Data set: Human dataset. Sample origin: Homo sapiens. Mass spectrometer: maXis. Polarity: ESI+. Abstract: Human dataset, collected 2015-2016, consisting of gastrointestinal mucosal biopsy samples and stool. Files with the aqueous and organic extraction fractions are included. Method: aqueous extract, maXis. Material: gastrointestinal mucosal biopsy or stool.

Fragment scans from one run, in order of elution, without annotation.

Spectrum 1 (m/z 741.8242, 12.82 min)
117.0914 = 17 / 155.0757 = 10 / 159.1326 = 9 / 175.1334 = 13 / 195.1259 = 9 / 215.1413 = 13 / 407.9864 = 9 / 563.3818 = 12 / 677.1760 = 10 / 722.1638 = 9 / 737.4983 = 11 / 737.9677 = 9 / 740.2611 = 10 / 741.8207 = 100

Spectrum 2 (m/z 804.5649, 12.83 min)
117.0906 = 35 / 157.1037 = 40 / 175.1322 = 67 / 186.1239 = 42 / 233.1728 = 86 / 291.2140 = 36 / 331.2084 = 35 / 389.2498 = 89 / 447.2938 = 73 / 505.3326 = 100 / 563.3710 = 62 / 621.4130 = 55 / 679.4506 = 48 / 737.5012 = 71

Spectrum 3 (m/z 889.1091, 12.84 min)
157.1022 = 2 / 175.1299 = 3 / 248.2514 = 2 / 279.2310 = 3 / 419.2668 = 3 / 447.2876 = 2 / 477.2972 = 3 / 528.0317 = 3 / 607.4306 = 2 / 680.5518 = 2 / 859.5819 = 2 / 885.5678 = 3 / 886.1402 = 2 / 889.1066 = 100

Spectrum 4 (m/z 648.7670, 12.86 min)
117.0952 = 10 / 133.0875 = 9 / 166.1293 = 9 / 175.1320 = 13 / 377.2169 = 10 / 389.2513 = 16 / 435.2510 = 13 / 493.2924 = 10 / 609.3777 = 11 / 624.0746 = 11 / 624.4139 = 9 / 646.1647 = 18 / 646.6751 = 10 / 648.7624 = 100

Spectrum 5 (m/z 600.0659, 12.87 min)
157.1211 = 8 / 213.1579 = 8 / 215.0770 = 6 / 244.1737 = 6 / 405.2437 = 6 / 447.2862 = 12 / 475.2796 = 7 / 507.3582 = 6 / 572.6754 = 6 / 593.3841 = 8 / 597.4506 = 7 / 598.0518 = 6 / 598.3923 = 10 / 600.0637 = 100

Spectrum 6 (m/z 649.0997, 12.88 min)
101.0588 = 6 / 121.1028 = 6 / 166.1258 = 7 / 175.1322 = 8 / 233.1832 = 6 / 321.2271 = 6 / 447.2933 = 8 / 460.7895 = 6 / 466.2654 = 6 / 563.3600 = 6 / 563.3975 = 6 / 595.3511 = 6 / 646.4246 = 7 / 649.0984 = 100

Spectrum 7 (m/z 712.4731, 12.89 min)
133.0831 = 7 / 175.1387 = 5 / 177.1133 = 7 / 233.1751 = 5 / 273.1584 = 6 / 359.1906 = 7 / 415.2944 = 6 / 640.4209 = 7 / 661.4363 = 5 / 683.4006 = 7 / 692.7880 = 5 / 709.2288 = 5 / 710.1133 = 7 / 712.4713 = 100

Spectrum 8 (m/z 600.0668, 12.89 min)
147.1159 = 14 / 148.0371 = 12 / 157.1258 = 13 / 166.1284 = 11 / 175.1353 = 17 / 293.0323 = 12 / 331.2133 = 22 / 348.1796 = 11 / 419.2545 = 11 / 432.7352 = 11 / 467.3107 = 16 / 519.6685 = 11 / 597.8729 = 12 / 600.0662 = 100

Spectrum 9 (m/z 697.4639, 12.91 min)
108.0837 = 9 / 117.0910 = 12 / 157.1190 = 8 / 175.1315 = 12 / 186.1194 = 8 / 323.2557 = 8 / 324.2556 = 8 / 397.2704 = 9 / 488.3122 = 9 / 523.3062 = 12 / 694.4457 = 8 / 694.5040 = 8 / 695.5197 = 32 / 697.4616 = 100

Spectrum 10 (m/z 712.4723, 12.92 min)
117.0914 = 13 / 166.0884 = 8 / 175.1314 = 7 / 233.1736 = 9 / 331.2034 = 11 / 389.2430 = 9 / 446.2695 = 9 / 447.2725 = 7 / 549.3570 = 7 / 687.7768 = 7 / 688.1005 = 8 / 690.7239 = 7 / 710.4607 = 7 / 712.4728 = 100

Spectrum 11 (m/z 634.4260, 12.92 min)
157.1190 = 7 / 175.1306 = 6 / 186.1248 = 6 / 337.2230 = 6 / 389.2480 = 5 / 391.2252 = 8 / 392.2307 = 7 / 419.2520 = 6 / 447.2957 = 6 / 487.3251 = 6 / 563.3750 = 6 / 566.3498 = 5 / 619.4263 = 6 / 634.4224 = 100

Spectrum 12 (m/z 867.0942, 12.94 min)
117.0970 = 2 / 491.3142 = 4 / 505.3305 = 3 / 549.3685 = 3 / 563.3521 = 2 / 621.4203 = 2 / 622.4061 = 3 / 737.4838 = 3 / 746.4917 = 3 / 780.5289 = 3 / 782.5109 = 3 / 796.4950 = 2 / 809.8656 = 5 / 867.0933 = 100

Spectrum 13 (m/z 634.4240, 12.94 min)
117.0920 = 10 / 157.1234 = 5 / 166.1282 = 6 / 175.1339 = 6 / 233.1693 = 6 / 313.1945 = 5 / 447.2938 = 9 / 449.2677 = 5 / 450.2617 = 5 / 505.3384 = 4 / 565.3591 = 5 / 632.3818 = 9 / 632.8200 = 5 / 634.4234 = 100

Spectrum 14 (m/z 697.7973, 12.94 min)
117.0884 = 8 / 133.0832 = 10 / 175.1370 = 11 / 215.1442 = 10 / 389.2546 = 7 / 397.2701 = 5 / 447.2812 = 6 / 481.2899 = 5 / 487.3191 = 6 / 505.3213 = 6 / 629.3890 = 5 / 694.5146 = 8 / 695.5171 = 16 / 697.7933 = 100

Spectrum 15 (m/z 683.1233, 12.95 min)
108.0881 = 9 / 115.0754 = 10 / 117.0914 = 12 / 165.0887 = 9 / 175.1355 = 8 / 206.1357 = 7 / 389.2554 = 9 / 447.2798 = 7 / 475.3111 = 8 / 505.3331 = 9 / 508.5111 = 10 / 584.3889 = 7 / 663.4240 = 11 / 683.1191 = 100

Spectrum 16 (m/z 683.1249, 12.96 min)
117.0893 = 7 / 166.1337 = 8 / 174.0706 = 7 / 273.1652 = 6 / 405.3456 = 6 / 417.2684 = 7 / 479.2794 = 7 / 508.5005 = 12 / 509.5082 = 7 / 519.3318 = 7 / 569.3610 = 7 / 653.4022 = 9 / 659.1254 = 6 / 683.1194 = 100

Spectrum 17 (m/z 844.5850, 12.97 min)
117.0922 = 7 / 157.1218 = 5 / 175.1312 = 6 / 176.1339 = 3 / 233.1703 = 6 / 234.1858 = 5 / 313.2039 = 4 / 447.2978 = 5 / 563.3836 = 5 / 621.4163 = 4 / 680.4675 = 4 / 777.4963 = 3 / 791.1683 = 4 / 844.5771 = 100

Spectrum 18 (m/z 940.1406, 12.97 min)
99.0862 = 4 / 118.0999 = 4 / 137.1021 = 4 / 157.1246 = 4 / 201.1291 = 4 / 275.1754 = 4 / 500.2857 = 4 / 564.3715 = 4 / 598.3904 = 4 / 747.5114 = 4 / 793.8240 = 5 / 811.5307 = 4 / 936.2324 = 4 / 940.1369 = 100

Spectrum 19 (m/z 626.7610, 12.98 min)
273.1824 = 23 / 313.1962 = 23 / 380.2389 = 20 / 418.2805 = 22 / 438.2843 = 27 / 446.2843 = 20 / 475.7959 = 26 / 542.0123 = 21 / 623.0285 = 40 / 624.0320 = 100 / 624.1574 = 48 / 624.3886 = 40 / 624.7185 = 25 / 625.0237 = 24

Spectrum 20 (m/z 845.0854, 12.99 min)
115.0734 = 2 / 117.0941 = 5 / 159.1016 = 3 / 175.1353 = 7 / 186.1225 = 3 / 233.1743 = 3 / 447.2916 = 2 / 505.3263 = 2 / 563.3586 = 3 / 563.3875 = 3 / 622.4244 = 3 / 795.5366 = 3 / 843.5689 = 3 / 845.0814 = 100

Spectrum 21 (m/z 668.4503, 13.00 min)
115.0778 = 8 / 117.0899 = 15 / 133.0893 = 9 / 175.1321 = 8 / 233.1730 = 8 / 389.2439 = 12 / 411.2668 = 8 / 435.2590 = 10 / 447.2989 = 9 / 467.2935 = 7 / 504.3104 = 9 / 622.0298 = 28 / 649.9148 = 7 / 668.4450 = 100

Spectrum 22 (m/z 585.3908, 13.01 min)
142.9355 = 13 / 157.1022 = 12 / 205.1968 = 11 / 300.1336 = 11 / 313.2008 = 12 / 361.2125 = 10 / 361.7036 = 12 / 403.2729 = 19 / 455.9829 = 13 / 558.0140 = 23 / 562.0195 = 12 / 565.3889 = 11 / 583.0380 = 13 / 585.3860 = 100

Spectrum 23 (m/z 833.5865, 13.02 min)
117.0920 = 70 / 157.1039 = 50 / 157.1224 = 46 / 175.1319 = 48 / 313.1941 = 43 / 331.2062 = 66 / 389.2490 = 90 / 447.2897 = 81 / 505.3322 = 92 / 563.3806 = 100 / 621.4212 = 74 / 679.4594 = 51 / 737.5054 = 47 / 795.5363 = 59

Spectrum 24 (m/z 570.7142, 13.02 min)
173.9996 = 5 / 174.0653 = 6 / 186.1358 = 7 / 255.1192 = 6 / 316.1825 = 6 / 342.2156 = 8 / 409.7597 = 6 / 447.2879 = 7 / 503.3199 = 9 / 505.3333 = 11 / 525.8389 = 6 / 568.7222 = 6 / 569.0464 = 14 / 570.7129 = 100

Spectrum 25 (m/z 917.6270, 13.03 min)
157.1233 = 5 / 175.1319 = 4 / 420.2290 = 4 / 549.3461 = 4 / 563.3694 = 4 / 668.4828 = 4 / 683.4415 = 4 / 710.4670 = 4 / 780.8181 = 4 / 784.3979 = 4 / 845.0868 = 4 / 863.8994 = 4 / 872.9252 = 4 / 917.6282 = 100

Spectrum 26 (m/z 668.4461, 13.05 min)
115.0766 = 6 / 144.0734 = 4 / 175.1384 = 4 / 309.2618 = 5 / 319.1652 = 4 / 331.2100 = 4 / 351.2297 = 4 / 389.2460 = 4 / 445.2711 = 5 / 447.2932 = 4 / 493.2904 = 4 / 622.0410 = 12 / 623.0405 = 4 / 668.4443 = 100

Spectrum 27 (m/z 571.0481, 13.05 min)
117.0914 = 10 / 138.0931 = 7 / 157.0696 = 6 / 203.1038 = 7 / 429.2603 = 6 / 438.2838 = 7 / 505.3268 = 7 / 506.3306 = 8 / 507.3521 = 6 / 518.4668 = 6 / 543.2864 = 6 / 563.3640 = 9 / 566.9791 = 10 / 571.0490 = 100

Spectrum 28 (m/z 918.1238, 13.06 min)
97.0649 = 3 / 117.0908 = 5 / 279.2308 = 3 / 361.2142 = 3 / 448.3024 = 5 / 505.3279 = 3 / 730.1165 = 3 / 730.2563 = 3 / 808.8312 = 3 / 825.5445 = 5 / 883.3278 = 4 / 901.5979 = 4 / 916.6057 = 8 / 918.1263 = 100

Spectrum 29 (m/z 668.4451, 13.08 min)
117.0919 = 7 / 242.0697 = 4 / 371.2450 = 4 / 377.2075 = 4 / 387.2354 = 3 / 389.2464 = 4 / 410.2577 = 3 / 475.2896 = 3 / 478.2888 = 4 / 491.3117 = 4 / 503.3079 = 4 / 622.0247 = 9 / 643.7290 = 4 / 668.4434 = 100

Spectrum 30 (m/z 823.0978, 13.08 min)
99.0821 = 34 / 108.0871 = 62 / 115.0779 = 31 / 117.0926 = 47 / 137.1064 = 43 / 166.1283 = 27 / 175.1319 = 100 / 186.1235 = 23 / 193.1432 = 27 / 215.1575 = 21 / 233.1752 = 24 / 291.2134 = 22 / 447.2894 = 20 / 483.3483 = 19
